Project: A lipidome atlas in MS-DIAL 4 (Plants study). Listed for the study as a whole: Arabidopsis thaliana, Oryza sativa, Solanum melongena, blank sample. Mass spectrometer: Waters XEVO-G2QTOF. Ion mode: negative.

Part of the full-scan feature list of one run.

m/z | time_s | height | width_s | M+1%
142.884 | 150 | 3.9e2 | 2 | -
101.930 | 150 | 3.1e2 | 4 | -
691.431 | 150 | 3.8e2 | 4 | -
106.041 | 150 | 3.1e2 | 3 | -
847.505 | 150 | 2.8e2 | 3 | -
576.354 | 151 | 4.7e2 | 2 | -
663.425 | 151 | 4.2e2 | 2 | -
322.719 | 151 | 2.5e2 | 2 | -
823.477 | 151 | 3.0e2 | 2 | -
671.467 | 151 | 6.9e2 | 6 | -
351.069 | 151 | 3.3e2 | 3 | -
672.461 | 152 | 4.0e2 | 3 | -
257.819 | 152 | 7.9e2 | 4 | -
124.052 | 152 | 3.6e2 | 2 | -
144.877 | 152 | 3.1e2 | 4 | -
690.418 | 152 | 3.0e2 | 3 | -
137.009 | 153 | 2.6e2 | 7 | -
696.476 | 153 | 2.4e2 | 6 | -
136.053 | 153 | 3.6e2 | 6 | -
762.249 | 153 | 2.4e2 | 5 | -
565.316 | 153 | 5.0e2 | 3 | -
592.339 | 153 | 4.0e2 | 2 | -
852.528 | 153 | 3.8e2 | 3 | -
662.397 | 153 | 3.3e2 | 4 | -
148.052 | 153 | 3.3e2 | 3 | -
744.327 | 154 | 4.1e2 | 2 | -
662.413 | 154 | 3.8e2 | 3 | -
137.035 | 154 | 3.2e2 | 2 | -
867.512 | 154 | 2.4e2 | 2 | -
755.453 | 154 | 5.6e2 | 2 | 28
1137.659 | 154 | 4.3e2 | 2 | 153
670.457 | 154 | 2.6e2 | 2 | -
647.428 | 154 | 6.1e2 | 5 | -
219.845 | 154 | 5.7e2 | 2 | -
693.449 | 154 | 3.5e2 | 3 | -
110.035 | 154 | 3.0e2 | 4 | -
1152.644 | 154 | 2.8e2 | 2 | -
112.990 | 155 | 3.4e2 | 2 | -
150.066 | 155 | 3.2e2 | 2 | -
690.419 | 155 | 2.9e2 | 2 | -
